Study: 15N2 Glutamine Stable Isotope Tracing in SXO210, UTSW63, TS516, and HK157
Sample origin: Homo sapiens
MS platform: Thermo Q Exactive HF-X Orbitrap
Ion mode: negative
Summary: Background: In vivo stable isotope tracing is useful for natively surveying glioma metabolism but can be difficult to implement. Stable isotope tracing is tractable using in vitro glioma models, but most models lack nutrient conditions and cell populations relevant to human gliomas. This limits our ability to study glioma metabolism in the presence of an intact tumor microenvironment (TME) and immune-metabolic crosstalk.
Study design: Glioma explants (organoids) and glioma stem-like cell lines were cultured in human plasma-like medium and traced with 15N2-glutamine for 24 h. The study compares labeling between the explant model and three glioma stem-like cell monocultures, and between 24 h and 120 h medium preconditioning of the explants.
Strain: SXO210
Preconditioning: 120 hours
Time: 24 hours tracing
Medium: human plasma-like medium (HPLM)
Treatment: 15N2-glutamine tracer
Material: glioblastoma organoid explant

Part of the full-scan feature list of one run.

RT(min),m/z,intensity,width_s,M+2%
5.86,368.025,1.6e5,9,-
5.86,146.082,8.7e4,8,-
5.86,112.040,7.1e4,23,-
5.86,300.107,6.6e4,8,-
5.88,106.041,9.1e5,5,-
5.88,83.025,5.1e5,6,-
5.88,109.041,2.8e5,6,-
5.88,95.025,1.1e5,137,-
5.88,91.030,9.8e4,8,-
5.88,322.077,9.7e4,8,-
5.88,97.041,9.7e4,6,-
5.88,134.036,8.6e4,6,-
5.88,92.026,8.1e4,7,-
5.88,229.145,7.9e4,12,-
5.88,118.041,6.4e4,13,-
5.88,87.047,5.5e4,27,-
5.98,197.852,9.6e5,10,24
5.98,195.855,7.3e5,12,-
5.98,73.030,5.9e5,12,-
5.98,222.874,4.7e5,7,-
5.98,224.871,3.5e5,8,31
5.98,209.949,2.1e5,7,-
5.98,201.848,1.6e5,10,-
5.98,273.076,1.1e5,15,-
5.98,166.018,1.1e5,10,-
5.98,243.900,9.1e4,7,-
5.98,130.992,8.1e4,10,-
5.98,289.102,7.7e4,10,-
5.98,231.944,7.5e4,9,-
5.98,183.984,5.6e4,15,-
6.00,146.999,2.1e5,8,-
6.00,146.969,1.3e5,12,-
6.00,146.932,1.2e5,16,-
6.00,147.963,9.6e4,16,-
6.00,146.962,7.4e4,15,-
6.00,249.956,7.3e4,10,-
6.00,268.904,6.6e4,9,-
6.00,225.927,6.6e4,7,-
6.02,172.958,5.9e5,5,-
6.02,154.947,1.9e5,6,-
6.02,265.930,8.3e4,16,-
6.04,306.077,1.0e5,13,-
6.04,105.019,8.7e4,9,-
6.04,222.952,6.4e4,12,-
6.06,125.900,2.2e5,44,-
6.06,148.970,1.7e5,15,-
6.06,124.984,1.6e5,13,-
6.06,125.899,1.6e5,101,-
6.06,88.040,1.6e5,63,-
6.06,92.975,1.2e5,29,-
6.06,213.012,8.6e4,13,-
6.06,347.933,7.8e4,13,-
6.06,123.989,6.6e4,21,-
6.06,321.896,6.0e4,13,-
6.06,243.968,5.7e4,19,-
6.08,162.940,7.9e5,9,-
6.08,184.032,1.2e5,12,-
6.08,159.965,1.1e5,15,-
6.08,219.978,6.7e4,14,-
6.11,143.991,4.9e5,16,-
6.11,101.981,1.8e5,17,-
6.11,232.925,1.5e5,5,-
6.11,181.051,9.6e4,10,-
6.11,215.065,7.8e4,7,-
6.13,103.040,1.4e5,16,-
6.13,119.947,1.1e5,29,-
6.13,225.216,8.3e4,49,-
6.13,141.013,7.5e4,26,-
6.17,123.009,6.9e4,126,-
6.19,242.078,4.2e5,11,8
6.19,243.075,2.5e5,11,-
6.19,132.868,1.6e5,21,-
6.19,127.004,6.1e4,11,-
6.21,96.970,9.6e4,21,-
6.25,89.009,4.5e5,5,-
6.25,285.086,1.0e5,14,-
6.25,256.996,9.6e4,49,-
6.25,164.035,8.3e4,17,-
6.27,89.040,1.1e6,3,-
6.27,220.945,2.5e5,28,-
6.27,181.010,2.4e5,28,-
6.27,246.981,1.9e5,28,-
6.27,302.891,1.2e5,26,-
6.27,283.069,1.1e5,12,-
6.27,225.065,9.5e4,10,-
6.27,360.990,6.2e4,16,-
6.27,243.062,5.9e4,5,-
6.27,301.060,5.7e4,9,-
6.29,148.044,9.1e5,10,-
6.29,187.089,5.4e5,12,-
6.29,187.037,3.5e5,5,-
6.29,134.865,1.0e5,26,-
6.29,286.974,7.9e4,22,-
6.31,124.040,8.9e4,46,-
6.31,157.012,8.2e4,10,-
6.33,106.041,8.5e5,6,-
6.33,101.024,5.4e5,90,-
6.33,114.024,5.3e5,5,-
6.33,225.215,2.9e5,9,-
6.33,270.976,2.7e5,6,-
6.33,129.017,2.2e5,9,-
6.33,133.031,1.9e5,12,-
6.33,156.030,1.2e5,12,-
6.33,360.933,1.2e5,16,-
6.33,155.005,1.2e5,14,-
6.33,318.922,1.2e5,23,-
6.33,287.990,1.1e5,10,-
6.33,141.056,9.9e4,9,-
6.33,300.491,9.4e4,9,-
6.33,278.987,9.1e4,14,-
6.33,146.983,8.8e4,8,-
6.33,345.016,8.3e4,13,-
6.33,77.808,8.3e4,8,-
6.33,77.853,6.3e4,9,-
6.33,116.051,6.1e4,9,-
6.35,201.038,5.5e5,6,-
6.35,221.012,4.4e5,8,-
6.35,247.014,3.5e5,6,-
6.35,179.056,2.6e5,6,-
6.35,288.986,2.6e5,7,-
6.35,174.002,2.1e5,7,-
6.35,236.919,1.8e5,20,-
6.35,217.012,1.7e5,7,-
6.35,192.998,1.7e5,12,-
6.35,230.047,1.7e5,12,-
6.35,220.887,1.6e5,20,-
6.35,119.011,1.4e5,13,-
6.35,286.917,1.4e5,9,-
6.35,135.027,1.3e5,10,-
6.35,211.009,1.2e5,10,-
6.35,141.014,1.1e5,9,-
6.35,368.920,1.1e5,15,-
6.35,384.894,1.0e5,15,-
6.35,172.019,1.0e5,8,-
6.35,300.112,8.7e4,9,-
6.35,263.013,8.5e4,15,-
6.35,89.246,8.3e4,10,-
6.35,88.804,8.2e4,10,-
6.35,442.936,8.2e4,16,-
6.35,384.951,7.5e4,25,-
6.35,88.679,7.5e4,10,-
6.35,177.957,7.5e4,13,-
6.35,400.925,7.4e4,20,-
6.35,116.929,6.6e4,17,-
6.35,155.071,5.5e4,27,-
6.37,225.217,3.1e5,10,-
6.37,71.014,1.9e5,10,-
6.39,410.988,6.5e4,9,-
6.41,89.027,7.6e5,6,-
6.41,123.902,7.0e5,6,-
6.41,140.986,2.6e5,8,-
6.41,344.959,2.0e5,23,-
6.41,141.020,1.4e5,15,-
6.41,265.148,1.3e5,7,-
6.41,156.998,9.3e4,20,-
6.41,220.996,8.5e4,15,-
6.41,248.058,8.0e4,27,-
6.41,127.040,6.7e4,7,-
6.41,87.010,6.5e4,19,-
6.43,100.004,1.2e5,14,-
6.43,328.046,1.1e5,7,-
6.43,153.031,9.7e4,20,-
6.45,121.031,1.2e6,5,-
6.46,238.994,1.1e5,70,-
6.46,426.962,7.3e4,18,-
6.48,119.038,6.8e4,8,-
6.52,106.041,4.2e5,8,-
6.52,83.025,9.0e4,8,-
6.56,152.029,1.1e6,7,-
6.56,108.020,3.0e5,5,-
6.56,152.023,2.7e5,7,-
6.56,215.129,2.2e5,6,-
6.56,325.042,1.0e5,4,-
6.56,236.004,9.1e4,7,-
6.56,229.135,8.6e4,4,-
6.56,233.029,8.5e4,8,-
6.56,173.008,8.1e4,6,-
6.58,75.009,4.5e5,44,-
6.58,307.112,3.0e5,9,-
6.58,140.986,2.0e5,6,-
6.58,214.022,1.7e5,5,-
6.58,152.002,1.6e5,10,-
6.58,92.975,1.2e5,32,-
6.60,74.025,3.1e5,13,-
6.60,141.012,7.5e4,6,-
6.60,128.005,5.5e4,29,-
6.64,141.048,1.8e5,14,-
6.64,278.929,1.1e5,15,-
6.64,141.014,1.1e5,12,-
6.64,282.085,9.3e4,8,-
6.66,166.054,9.3e5,15,-
6.66,242.967,4.2e5,33,-
6.66,196.059,4.1e5,8,-
6.66,117.075,2.5e5,8,-
6.66,246.981,2.1e5,15,-
6.66,302.948,1.3e5,10,-
6.66,328.985,9.9e4,20,-
6.66,251.101,8.2e4,5,-
6.66,360.990,7.6e4,23,-
6.66,253.117,6.6e4,5,-
